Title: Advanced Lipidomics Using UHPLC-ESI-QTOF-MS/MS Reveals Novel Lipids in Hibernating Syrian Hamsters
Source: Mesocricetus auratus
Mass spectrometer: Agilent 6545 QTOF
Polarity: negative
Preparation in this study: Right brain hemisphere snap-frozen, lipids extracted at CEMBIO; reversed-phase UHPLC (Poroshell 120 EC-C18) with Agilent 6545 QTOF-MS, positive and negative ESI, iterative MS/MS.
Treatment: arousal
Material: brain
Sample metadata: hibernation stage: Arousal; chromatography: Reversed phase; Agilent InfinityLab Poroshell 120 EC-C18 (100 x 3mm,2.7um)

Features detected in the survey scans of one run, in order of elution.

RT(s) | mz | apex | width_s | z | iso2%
49 | 235.097 | 1.2e3 | 5 | - | -
49 | 277.073 | 1.2e3 | 5 | - | -
49 | 209.079 | 1.1e3 | 2 | - | -
49 | 199.098 | 8.8e2 | 5 | - | -
49 | 238.073 | 8.2e2 | 7 | - | -
49 | 268.035 | 7.4e2 | 4 | - | -
49 | 225.160 | 5.2e3 | 213 | - | -
49 | 253.082 | 4.0e3 | 3 | 1 | -
49 | 1579.976 | 3.5e3 | 1 | 1 | -
49 | 183.102 | 1.4e3 | 3 | - | -
49 | 191.034 | 1.4e3 | 3 | - | -
49 | 199.133 | 1.2e3 | 7 | - | -
49 | 237.076 | 9.7e2 | 5 | - | -
49 | 162.019 | 9.5e2 | 2 | - | -
49 | 251.092 | 9.3e2 | 8 | - | -
49 | 249.112 | 9.2e2 | 5 | - | -
49 | 207.999 | 8.6e2 | 5 | - | -
49 | 132.012 | 8.6e2 | 3 | - | -
49 | 279.122 | 8.2e2 | 3 | - | -
49 | 298.136 | 7.9e2 | 2 | - | -
49 | 1515.919 | 7.7e2 | 5 | - | -
49 | 397.273 | 7.1e2 | 6 | - | -
49 | 223.098 | 7.0e2 | 7 | - | -
49 | 149.024 | 6.9e2 | 3 | - | -
50 | 380.976 | 2.5e3 | 2 | - | -
50 | 195.042 | 2.2e3 | 3 | - | -
50 | 185.118 | 1.9e3 | 4 | - | -
50 | 219.066 | 1.8e3 | 5 | - | -
50 | 231.064 | 1.3e3 | 5 | - | -
50 | 200.130 | 1.3e3 | 3 | - | -
50 | 229.086 | 1.2e3 | 3 | - | -
50 | 323.093 | 1.1e3 | 7 | - | -
50 | 253.144 | 1.1e3 | 4 | - | -
50 | 272.087 | 1.1e3 | 3 | - | -
50 | 245.080 | 1.0e3 | 9 | - | -
50 | 175.040 | 9.8e2 | 4 | - | -
50 | 425.305 | 9.5e2 | 5 | - | -
50 | 286.103 | 9.4e2 | 4 | - | -
50 | 209.154 | 9.2e2 | 6 | - | -
50 | 247.097 | 8.7e2 | 5 | - | -
50 | 215.069 | 8.3e2 | 7 | - | -
50 | 222.015 | 7.7e2 | 3 | - | -
50 | 225.007 | 7.7e2 | 6 | - | -
50 | 261.112 | 7.6e2 | 7 | - | -
50 | 249.026 | 7.6e2 | 5 | - | -
50 | 237.079 | 7.5e2 | 8 | - | -
50 | 335.092 | 7.5e2 | 3 | - | -
50 | 289.109 | 7.3e2 | 5 | - | -
50 | 305.117 | 7.2e2 | 7 | - | -
50 | 256.166 | 7.1e2 | 8 | - | -
50 | 173.118 | 3.4e3 | 3 | - | -
50 | 191.071 | 3.1e3 | 4 | - | -
50 | 136.017 | 2.7e3 | 3 | - | -
50 | 161.060 | 2.3e3 | 6 | - | -
50 | 365.139 | 1.6e3 | 4 | - | -
50 | 351.124 | 1.5e3 | 4 | - | -
50 | 337.107 | 1.4e3 | 7 | - | -
50 | 377.138 | 1.1e3 | 3 | - | -
50 | 127.113 | 9.6e2 | 5 | - | -
50 | 216.048 | 8.6e2 | 4 | - | -
50 | 271.191 | 8.6e2 | 3 | - | -
50 | 101.933 | 8.3e2 | 19 | - | -
50 | 309.077 | 8.2e2 | 4 | - | -
50 | 381.134 | 7.9e2 | 5 | - | -
50 | 395.149 | 7.7e2 | 4 | - | -
50 | 376.218 | 7.7e2 | 11 | - | -
50 | 367.117 | 7.6e2 | 7 | - | -
50 | 271.100 | 7.5e2 | 9 | - | -
50 | 154.087 | 7.1e2 | 4 | - | -
51 | 325.144 | 5.3e3 | 2 | 1 | -
51 | 163.076 | 4.4e3 | 2 | - | -
51 | 385.165 | 2.2e3 | 3 | - | -
51 | 349.107 | 1.9e3 | 3 | - | -
51 | 205.087 | 1.6e3 | 4 | - | -
51 | 405.134 | 1.5e3 | 4 | - | -
51 | 353.233 | 1.5e3 | 5 | 1 | -
51 | 313.111 | 1.2e3 | 9 | - | -
51 | 383.149 | 1.1e3 | 4 | - | -
51 | 194.089 | 1.1e3 | 4 | - | -
51 | 379.154 | 1.1e3 | 6 | - | -
51 | 175.076 | 1.0e3 | 6 | - | -
51 | 226.164 | 1.0e3 | 13 | - | -
51 | 375.124 | 9.8e2 | 4 | - | -
51 | 353.140 | 9.1e2 | 5 | - | -
51 | 339.123 | 8.9e2 | 7 | - | -
51 | 419.150 | 7.3e2 | 5 | - | -
51 | 327.122 | 7.3e2 | 5 | - | -
51 | 323.129 | 2.1e3 | 3 | 1 | -
51 | 430.973 | 1.5e3 | 2 | - | -
51 | 217.086 | 1.2e3 | 5 | - | -
51 | 259.096 | 1.1e3 | 5 | - | -
51 | 401.196 | 1.1e3 | 2 | - | -
51 | 335.128 | 1.0e3 | 5 | - | -
51 | 375.220 | 1.0e3 | 8 | - | -
51 | 192.027 | 9.4e2 | 6 | - | -
51 | 367.154 | 8.8e2 | 6 | - | -
51 | 393.133 | 8.5e2 | 6 | - | -
51 | 399.179 | 7.7e2 | 4 | - | -
51 | 391.152 | 7.7e2 | 3 | - | -
51 | 391.119 | 7.1e2 | 5 | - | -
